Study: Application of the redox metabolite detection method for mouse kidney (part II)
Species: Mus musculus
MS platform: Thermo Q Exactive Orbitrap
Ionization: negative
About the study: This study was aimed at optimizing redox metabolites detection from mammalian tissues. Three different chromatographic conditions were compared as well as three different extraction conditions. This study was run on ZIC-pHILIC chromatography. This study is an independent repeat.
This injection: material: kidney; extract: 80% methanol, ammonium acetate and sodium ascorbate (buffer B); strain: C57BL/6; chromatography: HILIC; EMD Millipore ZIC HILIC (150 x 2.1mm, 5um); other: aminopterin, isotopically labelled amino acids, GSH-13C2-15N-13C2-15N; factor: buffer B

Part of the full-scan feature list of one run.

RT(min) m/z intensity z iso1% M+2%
16.14 184.961 5.8e4 - - -
16.14 146.025 5.0e4 - - -
16.14 92.022 4.7e4 - - -
16.17 102.056 5.3e4 - - -
16.19 149.097 6.4e4 - - -
16.19 116.924 6.1e4 - - -
16.19 157.051 5.7e4 - - -
16.19 239.140 4.8e4 - - -
16.22 96.977 1.5e5 - - -
16.24 112.999 5.1e4 - - -
16.29 154.947 1.1e5 - - -
16.32 173.082 5.1e4 - - -
16.32 200.174 4.8e4 - - -
16.37 224.083 6.5e4 - - -
16.39 134.047 4.8e4 - - -
16.42 227.072 5.4e4 - - -
16.42 111.045 4.9e4 - - -
16.44 199.098 4.8e4 - - -
16.49 199.000 6.3e4 - - -
16.52 213.186 4.9e4 - - -
16.54 154.947 9.6e4 - - -
16.54 169.087 7.1e4 - - -
16.54 137.024 5.2e4 - - -
16.57 172.142 4.7e4 - - -
16.64 116.933 5.6e4 - - -
16.69 223.028 5.8e4 - - -
16.72 157.051 5.5e4 - - -
16.74 89.024 3.6e5 - - -
16.74 117.056 4.9e4 - - -
16.74 176.942 4.7e4 - - -
16.77 182.010 4.7e4 - - -
16.87 169.123 4.7e4 - - -
16.94 238.889 5.6e4 - - -
16.94 116.933 4.8e4 - - -
16.97 118.927 2.4e5 - - -
16.99 158.944 4.7e4 - - -
17.02 90.971 4.2e5 - - -
17.04 96.977 1.6e5 - - -
17.04 105.936 9.5e4 - - -
17.09 170.028 6.1e4 - - -
17.14 122.025 5.4e4 - - -
17.17 240.871 1.1e5 - - -
17.17 113.024 6.5e4 - - -
17.17 194.940 4.6e4 - - -
17.19 200.174 4.9e4 - - -
17.22 166.054 1.2e5 - - -
17.24 161.009 7.2e4 - - -
17.24 213.186 5.8e4 - - -
17.24 137.024 4.6e4 - - -
17.27 89.024 3.4e5 - - -
17.27 185.118 4.9e4 - - -
17.29 281.248 1.3e5 1 16 -
17.29 187.098 5.0e4 - - -
17.32 216.854 5.1e4 - - -
17.32 116.933 5.0e4 - - -
17.34 197.987 7.5e4 - - -
17.34 146.025 7.0e4 - - -
17.37 137.036 4.9e4 - - -
17.39 407.902 5.7e4 - - -
17.44 96.985 5.3e4 - - -
17.47 90.971 4.3e5 - - -
17.47 73.029 2.5e5 - - -
17.49 112.999 4.6e4 - - -
17.52 392.864 5.3e4 - - -
17.64 169.087 5.6e4 - - -
17.67 160.910 6.2e4 - - -
17.72 179.056 4.9e4 - - -
17.72 252.944 4.8e4 - - -
17.74 156.908 1.9e5 - - -
17.74 157.909 4.7e4 - - -
17.77 191.020 6.3e4 - - -
17.82 169.087 7.2e4 - - -
17.82 127.040 5.7e4 - - -
17.82 88.040 5.5e4 - - -
17.84 158.909 7.6e4 - - -
17.84 155.071 6.9e4 - - -
17.94 89.024 3.9e5 - - -
17.94 96.977 1.3e5 - - -
17.94 161.046 4.9e4 - - -
18.04 90.971 3.7e5 - - -
18.06 241.145 5.8e4 - - -
18.11 99.045 5.6e4 - - -
18.14 90.971 4.1e5 - - -
18.26 90.971 4.0e5 - - -
18.26 154.947 7.7e4 - - -
18.29 96.977 1.3e5 - - -
18.29 238.889 4.9e4 - - -
18.29 141.056 4.6e4 - - -
18.34 138.020 9.0e4 - - -
18.34 122.033 4.8e4 - - -
18.36 88.004 1.3e5 - - -
18.36 117.056 5.1e4 - - -
18.39 116.080 5.4e4 - - -
18.46 122.968 4.3e5 - - -
18.46 154.947 6.7e4 - - -
18.49 99.926 7.6e4 - - -
18.49 274.880 7.5e4 - - -
18.49 294.179 5.8e4 - - -
18.49 238.870 5.5e4 - - -
18.49 116.933 5.4e4 - - -
18.51 406.903 2.3e5 - - -
18.51 256.891 5.6e4 - - -
18.51 143.035 4.7e4 - - -
18.54 176.942 6.7e4 - - -
18.54 330.922 6.3e4 - - -
18.54 111.045 5.1e4 - - -
18.56 138.911 1.1e5 - - -
18.56 332.897 1.1e5 1 15 -
18.56 329.925 8.5e4 - - -
18.56 220.936 6.1e4 - - -
18.59 154.960 1.6e5 - - -
18.59 74.994 1.1e5 - - -
18.59 154.947 8.4e4 - - -
18.59 276.927 5.0e4 - - -
18.61 254.919 3.7e5 - - -
18.61 169.087 6.7e4 - - -
18.61 251.947 6.0e4 - - -
18.61 298.914 5.9e4 - - -
18.61 168.961 5.6e4 - - -
18.61 74.991 5.4e4 - - -
18.61 414.846 5.2e4 1 29 -
18.61 262.153 4.9e4 - - -
18.61 377.860 4.6e4 - - -
18.64 256.236 6.0e4 - - -
18.64 102.056 4.6e4 - - -
18.76 194.940 4.9e4 - - -
18.79 140.966 1.2e5 - - -
18.79 336.868 9.3e4 - - -
18.79 320.896 4.7e4 - - -
18.81 314.886 2.2e5 - - -
18.81 158.944 5.3e4 - - -
18.81 134.973 4.8e4 - - -
18.81 368.871 4.7e4 - - -
18.84 194.952 2.4e5 - - -
18.84 161.009 6.6e4 - - -
18.86 222.915 3.7e5 - - -
18.86 354.879 2.0e5 - - -
18.89 239.140 5.1e4 - - -
18.89 154.972 5.1e4 - - -
18.91 244.875 6.7e4 - - -
18.96 294.912 1.5e5 - - -
18.96 74.994 1.0e5 - - -
19.04 90.971 4.1e5 - - -
19.04 460.843 6.6e4 - - -
19.04 184.961 4.9e4 - - -
19.06 255.919 5.1e4 - - -
19.06 122.033 5.0e4 - - -
19.09 276.901 1.0e5 - - -
19.09 109.041 6.3e4 - - -
19.09 169.992 6.0e4 - - -
19.11 376.861 1.9e5 - - -
19.11 320.896 5.3e4 - - -
19.11 306.897 4.6e4 - - -
19.14 323.874 6.5e4 - - -
19.16 234.945 1.4e5 - - -
19.19 244.906 1.3e5 - - -
19.19 316.893 1.1e5 - - -
19.19 288.887 7.7e4 - - -
19.21 146.966 1.4e5 - - -
19.21 224.916 5.9e4 - - -
19.21 448.837 5.9e4 - - -
19.21 342.873 4.8e4 - - -
19.23 262.907 2.1e5 - - -
19.24 144.975 4.1e5 - - -
19.24 328.879 2.3e5 - - -
19.24 246.930 1.7e5 - - -
19.24 300.917 1.1e5 - - -
19.24 382.866 1.1e5 - - -
19.24 482.825 7.2e4 - - -
19.24 340.909 5.9e4 - - -
19.24 414.847 5.4e4 - - -
19.24 461.842 4.8e4 - - -
19.26 434.843 1.3e5 - - -
19.26 286.922 8.1e4 - - -
19.26 250.145 6.9e4 - - -
19.26 335.882 5.5e4 - - -
19.26 426.856 5.4e4 - - -
19.26 485.822 5.2e4 - - -
19.29 158.127 9.8e4 - - -
19.29 285.902 6.8e4 - - -
19.29 185.118 5.1e4 - - -
19.31 311.891 1.7e5 - - -
19.31 388.865 1.0e5 - - -
19.31 355.879 8.3e4 2 31 -
19.31 284.867 4.7e4 - - -
19.34 266.929 2.0e5 - - -
19.34 394.851 1.7e5 - - -
19.34 318.888 7.7e4 - - -
19.34 241.145 6.2e4 - - -
19.34 418.866 6.1e4 - - -
19.34 488.829 5.8e4 - - -
19.34 122.025 5.6e4 - - -
19.34 588.789 5.5e4 - - -
19.34 240.950 5.3e4 - - -
19.34 558.802 4.7e4 - - -
19.36 352.894 8.7e4 - - -
19.36 372.894 1.9e5 - - -
19.36 338.885 1.0e5 - - -
19.36 441.846 9.6e4 - - -
19.36 500.815 9.5e4 - - -
19.36 477.835 7.5e4 - - -
19.36 606.780 6.1e4 - - -
19.36 452.837 4.9e4 - - -
19.36 434.856 4.8e4 - - -
19.39 306.922 1.7e5 - - -
19.39 303.902 1.1e5 - - -
19.39 391.867 8.9e4 - - -
19.41 406.881 6.5e4 - - -
19.41 344.877 2.3e5 - - -
19.41 417.855 1.7e5 - - -
19.41 409.867 1.0e5 2 28 -
19.41 389.871 8.3e4 - - -
19.41 522.805 7.0e4 - - -
19.41 568.815 6.9e4 - - -
19.41 371.871 6.5e4 - - -
19.41 102.056 4.6e4 - - -
19.44 200.957 2.1e5 - - -
19.44 356.885 1.0e5 - - -
19.44 470.837 8.9e4 - - -
19.44 111.020 7.9e4 - - -
19.44 86.025 7.6e4 - - -
19.44 424.853 7.4e4 - - -
19.44 547.809 5.9e4 - - -
19.44 435.845 5.6e4 - - -
19.44 111.009 5.6e4 - - -
19.44 331.894 5.6e4 - - -
19.44 116.080 5.4e4 - - -
19.44 187.061 4.8e4 - - -
19.44 434.857 4.6e4 - - -
19.46 291.895 2.4e5 - - -
19.46 556.807 1.2e5 - - -
19.46 402.873 8.3e4 - - -
19.46 241.217 8.2e4 - - -
19.46 169.087 6.9e4 - - -
19.46 442.852 5.6e4 - - -
19.46 674.782 5.4e4 2 51 -
19.46 134.047 4.9e4 - - -
19.49 364.874 2.0e5 - - -
19.49 450.842 1.5e5 - - -
19.49 229.935 1.2e5 - - -
19.49 950.691 7.7e4 - - -
19.49 350.893 7.1e4 - - -
19.49 444.849 6.7e4 - - -
19.49 383.878 6.5e4 - - -
19.49 874.702 5.0e4 - - -
19.51 397.860 1.6e5 - - -
19.51 351.890 4.9e4 - - -
19.51 230.936 7.5e4 - - -
19.51 277.924 6.8e4 - - -
19.51 411.863 4.6e4 - - -
19.54 120.972 3.9e5 - - -
19.54 333.899 1.3e5 - - -
19.54 609.790 1.1e5 - - -
19.54 366.885 1.1e5 - - -
19.54 662.772 9.8e4 1 20 -
19.54 472.850 8.6e4 - - -
19.54 580.813 8.5e4 - - -
19.54 684.782 7.2e4 - - -
19.54 495.835 7.1e4 - - -
19.54 170.028 5.8e4 - - -
19.54 555.812 5.2e4 - - -
19.56 314.900 1.3e5 - - -
19.56 384.876 1.3e5 - - -
19.56 478.858 1.1e5 - - -
19.56 335.900 1.1e5 - - -
19.56 336.889 9.6e4 - - -
19.56 530.817 9.2e4 - - -
19.56 403.875 6.8e4 - - -
19.56 614.804 5.3e4 - - -
19.56 497.829 5.1e4 - - -
19.58 438.865 1.0e5 - - -
19.59 877.712 1.9e5 - - -
19.59 453.850 1.5e5 - - -
19.59 368.885 1.1e5 - - -
19.59 373.885 7.9e4 - - -
19.59 383.878 6.6e4 - - -
19.59 894.701 6.1e4 - - -
19.59 223.028 5.5e4 - - -
19.59 416.864 5.0e4 - - -
19.59 591.804 4.9e4 - - -
19.59 124.972 4.6e4 - - -
19.61 441.864 7.1e4 - - -
19.61 579.811 3.2e5 - - -
19.61 983.676 9.4e4 - - -
19.61 802.741 8.0e4 - - -
19.61 295.907 7.9e4 - - -
19.61 686.781 5.7e4 - - -
19.61 758.758 5.1e4 - - -
19.64 96.977 1.5e5 - - -
19.64 613.802 8.4e4 - - -
19.64 412.886 7.7e4 - - -
19.64 488.827 5.9e4 - - -
19.64 155.071 5.7e4 - - -
19.64 80.012 5.4e4 - - -
19.64 88.040 5.1e4 - - -
19.64 550.812 4.9e4 - - -
19.64 547.808 4.9e4 - - -
19.64 518.850 4.9e4 - - -
19.64 137.024 4.7e4 - - -
19.64 185.118 4.6e4 - - -
19.66 601.800 7.6e4 - - -
19.66 401.871 2.1e5 - - -
19.66 844.727 1.9e5 - - -
19.66 368.384 1.4e5 - - -
19.66 348.388 1.3e5 - - -
19.66 503.823 1.0e5 - - -
19.66 462.849 8.8e4 2 31 -
19.66 970.687 8.6e4 - - -
19.66 690.758 5.5e4 - - -
19.66 250.920 5.3e4 - - -
19.66 103.040 5.3e4 - - -
19.66 692.768 4.9e4 - - -
19.68 505.834 1.1e5 - - -
19.69 685.778 2.8e5 - - -
19.69 771.748 2.6e5 - - -
19.69 738.760 2.5e5 - - -
19.69 576.803 1.4e5 1 14 -
19.69 419.867 1.3e5 - - -
19.69 386.881 1.3e5 - - -
19.69 439.863 1.1e5 - - -
19.69 908.710 1.1e5 - - -
19.69 272.921 8.8e4 - - -
19.69 336.900 7.1e4 - - -
19.69 613.300 6.6e4 - - -
19.69 666.282 5.9e4 2 84 -
19.69 591.804 5.8e4 - - -
19.69 398.361 5.7e4 - - -
19.69 178.975 5.6e4 - - -
19.69 548.815 5.4e4 - - -
19.71 96.988 2.0e5 - - -
19.71 401.370 1.9e5 - - -
19.71 515.831 9.2e4 - - -
19.71 526.828 9.2e4 - - -
19.71 682.771 8.7e4 1 58 -
19.71 580.313 8.6e4 - - -
19.71 686.280 7.3e4 - - -
19.71 258.909 6.9e4 - - -
19.71 485.839 6.8e4 - - -
19.71 845.228 6.5e4 - - -
19.71 399.871 6.3e4 - - -
19.71 136.040 5.6e4 - - -
19.71 739.262 5.4e4 - - -
19.71 127.040 5.2e4 - - -
19.71 661.777 5.1e4 - - -
19.71 482.829 4.7e4 - - -
19.74 632.795 3.5e5 1 18 -
19.74 629.787 9.5e4 - - -
19.74 841.719 8.8e4 - - -
19.74 452.853 8.4e4 - - -
19.74 894.701 7.3e4 - - -
19.74 864.722 7.0e4 - - -
19.74 683.443 6.8e4 - - -
19.74 147.030 6.3e4 - - -
19.74 758.758 6.0e4 - - -
19.74 578.815 5.7e4 - - -
19.74 416.864 5.5e4 - - -
19.74 388.865 5.2e4 - - -
19.74 442.852 5.1e4 - - -
19.74 927.686 5.0e4 - - -
19.74 346.888 4.8e4 - - -
19.76 665.780 3.9e5 - - -
19.76 791.743 2.4e5 - - -
19.76 558.818 1.5e5 - - -
19.76 134.986 1.5e5 - - -
19.76 538.820 1.0e5 - - -
19.76 348.888 9.1e4 - - -
19.76 950.692 9.0e4 - - -
19.76 715.755 9.0e4 - - -
19.76 281.249 7.3e4 - - -
19.76 560.317 7.2e4 2 67 -
19.76 436.860 6.2e4 - - -
19.76 611.802 5.8e4 - - -
19.76 138.911 5.6e4 - - -
19.76 696.774 5.4e4 - - -
19.76 332.901 5.2e4 - - -
19.76 821.720 5.2e4 - - -
19.76 146.025 5.0e4 - - -
19.76 74.991 4.6e4 - - -
19.78 484.850 9.4e4 - - -
19.79 559.815 3.9e5 1 12 -
19.79 897.708 1.6e5 - - -
19.79 523.819 1.3e5 - - -
19.79 633.296 9.9e4 2 65 -
19.79 102.990 9.8e4 - - -
19.79 652.791 9.2e4 - - -
19.79 246.942 8.6e4 - - -
19.79 735.752 8.5e4 - - -
19.79 694.765 7.0e4 - - -
19.79 654.786 6.8e4 - - -
19.79 190.944 6.4e4 - - -
19.79 100.989 6.0e4 - - -
19.79 664.783 5.9e4 - - -
19.79 540.820 5.4e4 - - -
19.79 456.856 5.1e4 - - -
19.79 105.936 5.0e4 - - -
19.79 159.066 4.7e4 - - -
19.81 726.751 9.8e4 - - -
19.81 719.265 6.8e4 - - -
19.81 338.885 6.7e4 - - -
19.81 234.945 6.5e4 - - -
